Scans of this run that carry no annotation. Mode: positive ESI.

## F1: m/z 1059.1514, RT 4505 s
strong (>30%): 1024.2109 1041.2435 1042.2571
medium (5-30%): 508.7120 661.6761 746.0740 750.8077 805.2495 806.8342 871.5267 874.2164 964.3290 968.8684 980.1904 983.4220 984.4368 999.1831 1001.1814 1006.3137 1023.0784 1025.3687 1040.5497

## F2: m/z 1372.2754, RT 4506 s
strong (>30%): 784.7280 785.8049
medium (5-30%): 687.7057 744.0068 746.0480 770.8054 786.8041 787.8781 1141.1569 1312.3489 1313.2311 1354.2377 1354.9769
weak (<5%): 487.4717 742.7015 767.7546 789.8711 823.9978 954.2883 994.3296 1302.8087 1314.5490

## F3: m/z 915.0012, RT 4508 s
strong (>30%): 914.9978
medium (5-30%): 95.0859 123.1172 184.0741 709.6358 896.9608 897.9748
weak (<5%): 93.9333 97.1012 218.8703 230.9702 239.7680 430.1913 509.9685 547.5815

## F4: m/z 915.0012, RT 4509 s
strong (>30%): 879.9436 897.0677 898.0714
medium (5-30%): 589.5010 615.7601 646.8495 854.7935 855.7196 857.1609 870.8680
weak (<5%): 590.7169 603.8217 617.7991 629.6077 632.8204 872.0286

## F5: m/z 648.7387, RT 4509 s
strong (>30%): 648.7382
medium (5-30%): 647.7278
weak (<5%): 648.4078 648.4564 648.5063 648.5518 648.9557 649.0045

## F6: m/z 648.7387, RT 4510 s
strong (>30%): 648.9318
medium (5-30%): 648.0425

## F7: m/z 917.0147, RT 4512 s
strong (>30%): 917.0157
medium (5-30%): 617.5486
weak (<5%): 91.0990 96.0100 97.9364 114.0169 166.8625 184.0735 277.2112 338.3807 356.1041 392.7241 574.2546 694.9642 796.0298 899.0015

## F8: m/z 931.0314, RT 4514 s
strong (>30%): 603.6652 631.6819 913.0757 914.1113
medium (5-30%): 605.6439 618.8859 629.7446 630.7252 646.8668
weak (<5%): 604.6630 619.8088 632.8132 657.7651 896.0452

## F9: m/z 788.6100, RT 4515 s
strong (>30%): 184.0658 520.6703 534.6613
medium (5-30%): 185.0345 504.6096 603.6037 728.9436 770.0447 770.8770 771.7739
weak (<5%): 562.7465

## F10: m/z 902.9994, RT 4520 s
strong (>30%): 603.6428 886.0692
medium (5-30%): 590.7646 885.2268
weak (<5%): 577.6790 629.6245

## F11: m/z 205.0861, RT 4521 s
strong (>30%): 149.1713 188.1743
medium (5-30%): 83.0777 114.0955 121.1525 135.1677 144.0288 145.1778 147.1087 177.0345 185.2365 195.7706

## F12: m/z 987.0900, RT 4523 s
strong (>30%): 969.9425
medium (5-30%): 603.6029 687.7889 952.1046 968.4989

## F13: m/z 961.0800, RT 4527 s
strong (>30%): 943.1195 944.0490 961.0779
medium (5-30%): 577.6820 605.6742 659.7900 661.7175 687.7131 901.2506 925.9796 927.0195 945.0076
weak (<5%): 633.8235 689.7759 925.3394

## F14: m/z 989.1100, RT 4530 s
strong (>30%): 971.2885 972.1411 989.1001
medium (5-30%): 605.6918 687.7029 688.7814 689.8195 715.8232 869.0469 926.2106 929.1805 970.2549 972.8179
weak (<5%): 577.7028

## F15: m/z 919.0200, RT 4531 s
strong (>30%): 901.1871 902.0212
medium (5-30%): 576.8596 578.6651 590.7826 591.6813 605.7773 617.6643 618.6953 619.7661 622.0373 645.5833 646.8798 782.8848 858.8701 859.8937 860.7429 873.2634 873.9739 884.0559 900.5396 902.7203

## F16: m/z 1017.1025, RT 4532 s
strong (>30%): 201.1275
medium (5-30%): 106.9013 159.1442 159.8594 173.0967 224.1331 232.9673 382.8099 406.3428 424.0061 450.1297 459.0099 489.2838 492.3146 508.6541 528.5078 718.6735 741.2499 776.4655 784.8867 845.2381 908.3001

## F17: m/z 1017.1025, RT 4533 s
strong (>30%): 1000.1968
medium (5-30%): 999.1084

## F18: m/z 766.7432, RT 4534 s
strong (>30%): 625.6362 707.6118 723.5837 748.9468 749.6873
medium (5-30%): 390.4249 467.4891 521.4968 626.6328 635.7244 649.4812 678.1594 678.9500 705.6072 706.6560 708.5249 724.7278 730.5780 732.4772 736.4189 750.6774
weak (<5%): 603.7028

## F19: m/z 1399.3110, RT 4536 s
strong (>30%): 1383.5814
medium (5-30%): 314.2100 463.5242 478.6948 576.5403 578.6542 680.9172 817.8273 818.9939 907.4595 967.0254 1023.4061 1227.3668 1331.8534 1342.3865 1382.6926
weak (<5%): 325.3228 657.6636 785.8700 1065.3708 1091.2974 1233.4413

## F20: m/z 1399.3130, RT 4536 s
strong (>30%): 1382.4065
medium (5-30%): 477.5201 545.7064 597.5594 617.6395 639.8351 655.9760 749.9344 785.4122 813.0140 838.9607 886.0281 1028.2161 1054.1836 1090.1205 1204.5658 1340.2596 1355.4849 1364.7030 1380.9113
weak (<5%): 571.7205 621.6973

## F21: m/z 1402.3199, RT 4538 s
strong (>30%): 1384.6676 1385.5245
medium (5-30%): 490.8332 545.7247 546.6955 798.8912 799.8451 840.8533 842.0122 887.1090 888.5649 900.7399 1024.3044 1054.0905 1056.1691 1161.1021 1235.4204 1290.5012 1303.6033 1344.6851 1353.9078 1372.4357

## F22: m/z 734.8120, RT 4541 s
strong (>30%): 184.0735 328.3578
medium (5-30%): 310.3469 356.3890 734.8151
weak (<5%): 282.3158

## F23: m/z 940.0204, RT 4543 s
strong (>30%): 922.1178
medium (5-30%): 505.7144 519.6757 533.6105 603.7214 631.7761 673.8810 687.9288 772.0131 814.1245 851.9674 856.0681 870.0868 879.8563 882.0476 883.9927 896.0968 903.9310 913.2113 923.0276
weak (<5%): 407.4451 477.5819

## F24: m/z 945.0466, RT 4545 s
strong (>30%): 927.2925 928.1366
weak (<5%): 885.9617 926.4827

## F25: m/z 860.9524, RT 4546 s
strong (>30%): 860.9524
medium (5-30%): 296.3313 300.3262 356.3890
weak (<5%): 282.3158 328.3575 338.3782 352.3940 842.9417

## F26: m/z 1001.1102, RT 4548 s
strong (>30%): 983.0751 984.1410
medium (5-30%): 342.4250 927.3159 941.0864 941.9659 942.9702 966.0885
weak (<5%): 717.2706 783.7021 912.8848 924.1116 939.0593 959.1404 984.8822

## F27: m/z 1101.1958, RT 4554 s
strong (>30%): 1066.2681 1083.1357 1084.3103
medium (5-30%): 802.0161 811.6438 849.8502 917.9697 1041.1072 1042.0406 1048.3560 1057.2721 1067.0905 1092.2294
weak (<5%): 786.9536 997.7131

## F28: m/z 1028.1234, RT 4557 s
strong (>30%): 1011.2587 1012.2141
medium (5-30%): 337.3358 425.4009 493.6784 717.2317 758.6194 789.1517 844.9520 862.1394 881.3748 912.7533 916.2256 930.9718 969.0773 969.9867 971.0386 994.0609 1000.6279 1020.3796
weak (<5%): 685.1604 688.8000

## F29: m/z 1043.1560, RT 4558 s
strong (>30%): 1008.3639 1025.3896 1026.3602
medium (5-30%): 416.3869 469.3464 576.7427 715.9196 743.9220 746.9935 759.4578 789.1475 790.3947 938.7023 983.0371 984.0134 985.2780 999.2004 1000.1727 1007.4957 1024.7528 1031.1471 1041.2323

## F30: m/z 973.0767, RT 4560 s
strong (>30%): 955.0729 956.1501
medium (5-30%): 673.8169 913.0050 936.9904 938.1954
weak (<5%): 914.8728

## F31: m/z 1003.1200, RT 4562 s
strong (>30%): 985.2524 1003.1230
medium (5-30%): 986.1915 994.6465
weak (<5%): 303.6933 393.4331 497.1875 593.7677 594.7357 645.4570 664.7229 734.7682 756.9977 802.8146 849.1722 885.2567 905.8898 909.3103 943.0189 943.8939 956.3883 974.1843

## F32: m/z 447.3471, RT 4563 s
strong (>30%): 141.0873 289.0957 307.2377
medium (5-30%): 85.0749 99.1216 429.3688 431.1877

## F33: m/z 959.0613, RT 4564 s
strong (>30%): 941.2109 942.1874
medium (5-30%): 631.7266 646.8872 647.8867 657.7311 659.8195
weak (<5%): 603.7294

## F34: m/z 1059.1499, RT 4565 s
strong (>30%): 201.1275
medium (5-30%): 109.9366 173.0961 184.0745 204.1525 207.8976 219.1390 307.6778 376.7521 398.4438 470.8726 659.0437 759.9911 781.5618 861.1955 1059.1382

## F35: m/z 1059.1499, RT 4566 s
strong (>30%): 1042.2352
medium (5-30%): 1041.4778

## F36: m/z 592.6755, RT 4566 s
strong (>30%): 591.6647 592.6757
weak (<5%): 592.3004 592.3876 592.4281 592.4731 592.5150 592.8613 592.9087 592.9511

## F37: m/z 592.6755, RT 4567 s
strong (>30%): 574.5892 575.6517

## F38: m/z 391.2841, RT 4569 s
strong (>30%): 113.1004 148.9886 279.1752
medium (5-30%): 166.9945 261.0474 373.3528

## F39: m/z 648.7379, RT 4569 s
strong (>30%): 648.7384
weak (<5%): 340.3946

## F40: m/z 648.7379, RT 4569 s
strong (>30%): 630.7339

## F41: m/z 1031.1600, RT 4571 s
strong (>30%): 1014.0861 1031.1674
medium (5-30%): 971.0856 975.4830 1012.9844
weak (<5%): 489.4192 537.6138 575.4675 624.9023 790.5781 809.8541 819.2789 907.8680 919.9938 954.9810 965.9094 972.0350 977.5419 985.7323 986.9730 1001.4424 1014.8424

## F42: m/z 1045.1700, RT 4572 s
strong (>30%): 925.4232 1027.1403 1028.1758
medium (5-30%): 448.3020 484.4507 599.7230 629.8314 659.8257 667.6182 707.6786 720.9031 745.8798 792.8933 895.2491 957.0581 985.1802 997.3191 1009.3048 1010.1677 1018.2800 1026.5305 1029.6083

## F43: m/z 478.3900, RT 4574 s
strong (>30%): 322.9153 419.8529
medium (5-30%): 102.1279 304.9038 360.8388 418.8564

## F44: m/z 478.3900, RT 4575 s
strong (>30%): 418.3192 460.4201 461.3680
medium (5-30%): 165.1368 310.1579 311.3066 337.2751 359.9882 361.0096 362.2612 402.4737 419.1227 420.2181 421.3106 433.4967 434.3029 435.3403 442.4559 443.4344 447.4597 459.4099 469.4765

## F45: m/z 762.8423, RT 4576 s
strong (>30%): 184.0735 356.3890
medium (5-30%): 185.0772 186.0778 300.3260 762.8466

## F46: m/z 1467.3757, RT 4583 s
strong (>30%): 1450.3376
medium (5-30%): 347.3854 599.6417 747.7064 806.0291 838.0127 854.8617 862.9673 876.1060 885.9736 960.0217 986.0273 1028.2100 1294.4491 1380.5217
weak (<5%): 433.3520 863.7397 878.8115 994.0823 1037.8940 1252.3085 1325.5671

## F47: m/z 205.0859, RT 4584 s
strong (>30%): 149.1161 188.1371
medium (5-30%): 93.0609 95.0722 121.1370 144.1473 163.0756 169.1155 171.1395 174.8523 177.1494 180.0667 189.0755

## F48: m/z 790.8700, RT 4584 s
strong (>30%): 184.0736 300.3264 790.8753
medium (5-30%): 185.0773 338.3785
weak (<5%): 186.0782

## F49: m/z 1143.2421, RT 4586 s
strong (>30%): 1084.0424 1125.1517 1125.8220
medium (5-30%): 463.3867 522.3552 574.7027 767.2297 847.6093 852.0874 870.2009 873.0266 891.9883 906.9146 907.9783 1031.3696 1038.3397 1069.2744 1082.6177 1085.3633 1093.2614 1108.3213 1126.5450

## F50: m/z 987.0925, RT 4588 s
strong (>30%): 970.1638
medium (5-30%): 687.8065 968.2972 969.2411

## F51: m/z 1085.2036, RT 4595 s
strong (>30%): 1050.3325 1067.3291 1068.3119
medium (5-30%): 536.5089 608.0161 718.1083 789.9985 803.0540 902.4381 955.1517 966.0750 985.5978 1011.1342 1022.6887 1025.0369 1026.0011 1027.2219 1032.3439 1040.8704 1043.2269 1049.2567 1076.6080

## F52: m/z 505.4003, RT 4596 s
strong (>30%): 487.4426
medium (5-30%): 281.0982 283.1089 387.3637 402.3592 417.2464 418.1031 428.2377 429.4326 445.3546 446.0431 447.3438 449.4049 461.3476 469.3793 475.7484 488.4528 496.6800 498.2035
weak (<5%): 389.2589 419.2194 462.4395

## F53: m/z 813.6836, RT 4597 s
strong (>30%): 184.0181 795.8007
medium (5-30%): 754.7278
weak (<5%): 753.8276

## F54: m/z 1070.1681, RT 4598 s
strong (>30%): 1053.2719 1054.2136
medium (5-30%): 434.9975 713.7836 772.1405 787.9639 797.6571 851.5156 886.1379 953.4177 959.7441 994.0295 997.1937 1011.1576 1011.9308 1012.9761 1025.1097 1028.5466 1035.1039 1036.3602 1039.2994 1052.4268

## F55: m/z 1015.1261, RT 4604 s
strong (>30%): 997.1405 998.1144
medium (5-30%): 326.3369 451.9895 564.8791 603.7463 687.6635 689.7111 715.7975 745.8049 770.6293 773.6857 784.9841 804.6259 847.1554 926.7415 955.0967 956.1699 957.2766 973.2770 978.9734 980.1381

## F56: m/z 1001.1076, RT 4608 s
strong (>30%): 913.2579 941.0377 983.0824 984.0345
medium (5-30%): 426.5210 603.6613 675.5626 744.8345 810.9028 864.9932 867.5039 913.9860 920.0559 927.4430 939.1885 941.8456 957.2133 965.1938 966.2135 969.3585 984.8425 985.4495

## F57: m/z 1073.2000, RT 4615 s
strong (>30%): 1055.6014 1056.3270
medium (5-30%): 356.4131 372.3963 418.4327 484.6596 512.4504 766.7091 790.8114 801.4747 830.1272 863.7041 891.2023 939.0240 1010.2968 1013.2351 1014.0753 1030.6783 1041.4546 1044.0017 1045.3298 1054.6550

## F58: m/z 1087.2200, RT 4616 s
strong (>30%): 1026.8409 1069.2064 1070.3198
medium (5-30%): 846.3824 899.0286 903.1797 904.1156 904.9698 912.2915 937.5060 981.9568 1016.2135 1027.8593 1028.8685 1029.7761 1040.3832 1044.1938 1052.1571 1057.2532 1058.2142 1059.2402 1078.1859

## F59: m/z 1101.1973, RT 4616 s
strong (>30%): 201.1273 917.8473
medium (5-30%): 137.9409 149.9652 173.0939 184.0739 184.8298 234.8804 525.3519 577.2203 851.2200

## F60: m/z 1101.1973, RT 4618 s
strong (>30%): 1084.3207
medium (5-30%): 1042.1870 1083.2988
weak (<5%): 917.9911

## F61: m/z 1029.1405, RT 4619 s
strong (>30%): 1011.4474 1012.2838
medium (5-30%): 743.3557 954.9512 967.5664 969.2230 1010.3345
weak (<5%): 905.1837 929.9745 941.4469 970.5791 971.6902 982.9956

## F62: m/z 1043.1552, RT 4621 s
strong (>30%): 1025.2690 1026.3129
medium (5-30%): 412.1503 455.5211 717.8037 770.6578 787.2994 836.9240 837.8704 857.2003 886.1952 895.2812 910.9155 914.2335 919.0598 959.0917 969.2820 983.2571 984.0029 998.9274 1016.8021 1024.2970

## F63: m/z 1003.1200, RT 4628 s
strong (>30%): 985.2681
medium (5-30%): 426.0608 564.8260 622.7288 726.7346 737.0657 823.8553 843.6466 855.0073 866.0656 871.8284 885.2051 911.5874 915.5934 917.9280 929.1592 943.0288 944.3611 967.2715 968.3044 975.5707 986.2616

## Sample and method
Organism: Homo sapiens
Acquired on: LTQ Orbitrap Velos
Preparation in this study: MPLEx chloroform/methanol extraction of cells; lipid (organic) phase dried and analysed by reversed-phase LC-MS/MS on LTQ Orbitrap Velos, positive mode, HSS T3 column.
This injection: material: primary human airway epithelial cells; time: 36 h; treatment: mock infection; method: lipidomics, positive mode, LC-MS/MS, LTQ Orbitrap Velos; extract: MPLEx chloroform/methanol, lipid phase
Dataset: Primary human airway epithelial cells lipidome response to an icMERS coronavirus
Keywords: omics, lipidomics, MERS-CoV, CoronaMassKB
